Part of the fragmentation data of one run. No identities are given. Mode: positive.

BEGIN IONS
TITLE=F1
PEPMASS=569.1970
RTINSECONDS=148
113.026 6
173.090 6
198.974 11
228.053 6
232.047 7
233.097 6
265.104 6
297.100 9
311.139 5
372.172 6
377.114 6
393.209 45
394.212 9
527.210 6
547.716 8
551.157 6
566.258 7
569.199 100
END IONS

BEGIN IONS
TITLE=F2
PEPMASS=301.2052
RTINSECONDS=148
89.059 24
107.070 2
133.086 24
134.089 2
177.111 15
178.115 2
195.124 2
239.148 3
283.176 100
284.179 15
END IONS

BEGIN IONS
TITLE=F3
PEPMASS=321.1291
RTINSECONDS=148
177.822 2
251.084 3
277.092 3
311.096 2
319.018 2
319.136 100
321.134 40
END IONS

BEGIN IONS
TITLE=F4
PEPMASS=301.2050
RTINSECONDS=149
89.059 22
133.086 26
177.112 12
195.124 2
239.149 3
283.175 100
284.179 15
END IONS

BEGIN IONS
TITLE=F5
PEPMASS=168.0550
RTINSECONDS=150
84.959 2
91.020 1
95.027 2
100.994 2
108.032 2
113.033 2
114.970 3
117.038 3
122.039 2
126.043 11
130.048 2
132.974 1
139.051 19
142.967 2
143.994 2
146.039 6
147.038 2
168.054 100
END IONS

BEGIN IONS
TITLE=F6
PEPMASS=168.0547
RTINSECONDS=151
84.960 4
102.968 5
109.069 3
113.963 2
124.972 2
125.989 4
126.044 12
132.985 3
133.033 3
135.053 4
139.052 19
148.057 14
150.029 2
151.007 2
151.095 2
155.048 3
160.063 3
168.055 100
END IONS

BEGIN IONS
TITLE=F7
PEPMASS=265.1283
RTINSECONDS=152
87.041 8
113.138 11
120.043 7
120.079 11
129.064 9
130.050 10
139.051 19
145.017 9
149.126 7
161.063 21
177.115 7
183.077 100
186.131 7
189.043 7
204.082 10
218.026 10
221.113 9
233.069 17
END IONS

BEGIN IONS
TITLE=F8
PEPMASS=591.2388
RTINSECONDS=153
163.058 3
177.085 4
181.100 3
197.130 4
230.117 3
233.074 3
263.104 3
331.167 4
376.209 3
415.304 4
419.224 8
420.228 7
437.236 59
438.241 15
439.239 5
499.186 18
571.266 7
591.239 100
END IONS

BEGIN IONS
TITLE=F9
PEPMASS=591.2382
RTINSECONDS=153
179.093 2
230.093 2
231.898 2
243.122 3
277.097 2
419.221 7
420.230 3
437.235 42
438.236 7
439.231 2
469.364 2
475.392 2
486.132 2
499.190 18
500.186 3
564.203 2
573.232 2
591.240 100
END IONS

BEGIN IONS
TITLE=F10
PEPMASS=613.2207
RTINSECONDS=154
127.043 6
127.056 6
165.102 6
220.044 6
257.077 6
267.035 6
325.113 6
367.962 5
376.222 6
416.849 5
420.228 7
437.234 47
438.244 12
476.441 5
518.225 6
539.189 7
558.214 6
613.219 100
END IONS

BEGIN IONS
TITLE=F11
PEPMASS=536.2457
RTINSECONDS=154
110.072 3
119.063 3
120.056 3
122.068 4
124.087 5
240.096 2
298.149 3
370.188 3
372.092 2
437.235 7
452.017 2
475.696 2
490.235 15
519.239 3
533.168 7
534.162 3
534.216 3
536.244 100
END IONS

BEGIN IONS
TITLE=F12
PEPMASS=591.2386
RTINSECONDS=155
133.035 5
133.086 6
247.805 6
263.113 5
315.987 7
358.191 5
417.047 5
419.229 21
420.232 7
437.235 65
438.242 11
486.923 5
493.035 6
496.266 5
499.188 17
553.209 6
571.258 6
591.243 100
END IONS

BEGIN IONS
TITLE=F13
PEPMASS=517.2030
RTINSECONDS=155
103.041 7
163.121 4
186.036 5
229.120 5
243.123 4
246.067 4
319.061 5
321.122 4
357.174 6
367.109 4
419.216 9
423.160 5
437.233 30
437.972 4
438.240 25
499.192 9
500.191 5
517.203 100
END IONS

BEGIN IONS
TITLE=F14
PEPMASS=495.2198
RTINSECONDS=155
89.058 9
124.999 25
131.004 8
133.082 8
137.059 9
169.033 11
239.015 13
243.033 8
324.099 9
335.139 8
376.020 9
404.103 9
456.355 12
470.552 10
492.148 9
492.214 10
493.202 13
495.218 100
END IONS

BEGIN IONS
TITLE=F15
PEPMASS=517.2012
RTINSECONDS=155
125.000 3
199.177 5
205.157 3
389.174 4
419.231 5
429.664 4
437.066 3
437.234 30
438.247 9
442.156 4
456.451 3
480.555 3
497.229 5
499.187 5
510.187 3
514.291 5
515.164 5
517.202 100
END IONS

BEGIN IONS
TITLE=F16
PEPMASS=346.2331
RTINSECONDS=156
89.059 51
90.062 2
133.086 49
134.089 4
177.112 17
221.140 5
239.146 3
283.175 5
327.202 100
328.204 30
329.207 4
344.230 6
END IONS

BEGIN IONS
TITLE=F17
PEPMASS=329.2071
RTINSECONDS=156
87.043 5
89.059 97
90.063 4
133.086 100
134.088 8
177.112 39
178.114 4
221.138 7
239.149 8
283.176 6
284.180 3
327.201 84
329.204 3
END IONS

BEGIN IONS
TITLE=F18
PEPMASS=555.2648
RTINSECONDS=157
116.073 7
205.018 5
213.126 26
214.129 5
232.104 4
291.058 4
299.130 6
322.973 4
344.174 6
349.187 5
393.214 12
394.222 5
423.657 4
467.233 5
483.799 4
523.053 4
552.555 5
555.263 100
END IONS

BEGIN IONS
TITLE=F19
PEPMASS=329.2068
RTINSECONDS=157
87.043 2
89.059 94
90.063 7
107.070 2
133.085 100
134.089 9
177.112 44
178.116 5
195.123 3
221.138 9
239.150 7
283.175 8
327.201 91
329.208 4
END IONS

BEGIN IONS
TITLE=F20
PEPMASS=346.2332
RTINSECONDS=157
89.059 44
90.063 3
133.086 43
134.089 4
177.112 18
178.116 2
183.078 5
221.138 5
239.150 3
283.174 4
327.201 100
328.205 29
329.207 5
344.228 5
END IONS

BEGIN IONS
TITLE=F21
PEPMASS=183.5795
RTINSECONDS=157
97.968 4
100.988 4
104.029 5
113.963 4
119.002 5
125.097 4
126.046 14
135.050 5
139.051 38
141.955 3
145.017 13
148.058 15
152.060 7
155.101 3
159.976 8
161.065 100
163.027 27
181.039 9
END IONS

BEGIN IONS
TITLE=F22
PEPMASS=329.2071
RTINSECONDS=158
89.059 86
90.063 5
133.085 100
134.089 10
177.112 37
178.115 4
195.121 2
221.138 8
239.149 7
283.174 7
327.201 89
329.206 4
END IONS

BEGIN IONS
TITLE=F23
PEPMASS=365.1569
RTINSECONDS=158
305.157 15
306.162 2
363.163 100
365.161 10
END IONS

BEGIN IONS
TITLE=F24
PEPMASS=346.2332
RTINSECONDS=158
89.059 46
90.063 3
133.086 43
134.089 5
177.112 18
178.115 2
183.078 3
221.139 5
239.149 4
283.176 4
327.201 100
328.204 30
329.207 5
344.228 6
END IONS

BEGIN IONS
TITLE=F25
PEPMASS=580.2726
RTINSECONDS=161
110.074 8
122.070 5
125.005 3
191.093 3
196.095 4
212.107 3
213.245 3
316.199 3
406.130 3
408.195 3
481.263 4
534.261 9
535.280 5
563.110 3
577.190 6
577.273 3
578.281 9
580.271 100
END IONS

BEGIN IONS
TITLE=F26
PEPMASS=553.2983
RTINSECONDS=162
89.058 18
125.000 15
127.085 14
133.086 29
169.027 10
171.075 27
183.150 11
213.122 14
353.221 15
371.228 50
383.220 10
393.210 70
394.208 18
438.233 18
439.249 9
539.249 23
551.303 13
553.298 100
END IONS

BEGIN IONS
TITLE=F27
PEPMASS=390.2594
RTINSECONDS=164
89.059 35
133.086 37
134.089 3
177.112 20
205.091 9
221.138 5
265.165 2
283.175 3
327.201 3
371.228 100
372.231 24
373.233 5
388.254 16
END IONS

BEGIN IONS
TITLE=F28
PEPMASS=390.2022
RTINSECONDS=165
89.059 34
133.086 36
134.089 3
177.112 20
178.115 2
205.092 10
221.138 5
265.163 3
283.175 4
327.202 3
371.228 100
372.231 23
373.234 5
388.254 16
END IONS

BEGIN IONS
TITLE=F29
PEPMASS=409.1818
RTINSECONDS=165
349.185 12
407.189 100
409.184 26
END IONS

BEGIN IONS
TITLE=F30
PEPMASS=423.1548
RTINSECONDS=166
189.042 2
203.054 2
207.052 2
233.068 4
251.079 3
305.158 3
335.136 2
363.164 15
364.166 3
365.147 5
421.169 100
423.156 80
END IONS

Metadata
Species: Homo sapiens
Instrument: maXis
Study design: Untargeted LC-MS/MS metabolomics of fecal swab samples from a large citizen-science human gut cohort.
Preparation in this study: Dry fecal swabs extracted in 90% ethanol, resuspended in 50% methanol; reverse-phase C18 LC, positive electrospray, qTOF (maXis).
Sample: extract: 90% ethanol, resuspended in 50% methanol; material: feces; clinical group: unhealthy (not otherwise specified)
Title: AmericanGut3K dataset
Keywords: Fecal
Accession: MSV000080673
